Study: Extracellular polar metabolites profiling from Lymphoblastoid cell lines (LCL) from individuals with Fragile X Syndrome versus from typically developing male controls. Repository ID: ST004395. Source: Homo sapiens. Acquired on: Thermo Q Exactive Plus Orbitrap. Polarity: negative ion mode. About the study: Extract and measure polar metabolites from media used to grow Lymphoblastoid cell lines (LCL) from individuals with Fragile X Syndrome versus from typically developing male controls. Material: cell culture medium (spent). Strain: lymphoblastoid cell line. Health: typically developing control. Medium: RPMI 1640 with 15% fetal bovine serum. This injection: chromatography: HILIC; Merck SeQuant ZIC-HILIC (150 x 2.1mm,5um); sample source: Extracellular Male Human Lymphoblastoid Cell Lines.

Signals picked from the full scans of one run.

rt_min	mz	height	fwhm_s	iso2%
7.57	169.097	9.4e4	13	-
7.57	287.912	7.9e4	16	-
7.57	272.883	7.5e4	17	-
7.57	172.829	7.0e4	7	-
7.57	234.921	6.6e4	14	-
7.57	134.843	5.9e4	17	-
7.57	306.951	5.5e4	13	-
7.57	348.888	5.1e4	12	-
7.57	249.024	5.0e4	13	-
7.57	237.871	4.9e4	9	-
7.57	268.050	4.8e4	4	-
7.59	134.864	4.0e5	24	-
7.59	246.057	1.9e5	20	54
7.59	206.071	1.5e5	12	-
7.59	170.832	1.3e5	29	-
7.59	364.889	1.1e5	12	-
7.59	268.901	9.0e4	16	-
7.59	233.924	8.7e4	16	-
7.59	116.003	8.1e4	10	-
7.59	370.869	7.6e4	13	-
7.59	286.880	7.4e4	14	-
7.59	244.985	7.2e4	7	-
7.59	308.952	5.7e4	16	-
7.59	243.065	4.9e4	7	-
7.62	147.067	4.0e5	16	-
7.62	93.008	3.8e5	19	-
7.62	176.858	3.6e5	16	-
7.62	119.024	2.7e5	17	-
7.62	121.040	2.6e5	20	-
7.62	216.089	2.3e5	7	-
7.62	136.862	2.2e5	22	-
7.62	363.023	2.1e5	13	-
7.62	210.931	2.0e5	19	-
7.62	184.062	1.8e5	7	-
7.62	267.035	1.6e5	14	-
7.62	150.030	1.4e5	12	-
7.62	174.066	1.3e5	6	-
7.62	172.957	1.1e5	16	-
7.62	112.014	1.1e5	20	-
7.62	128.009	1.1e5	14	-
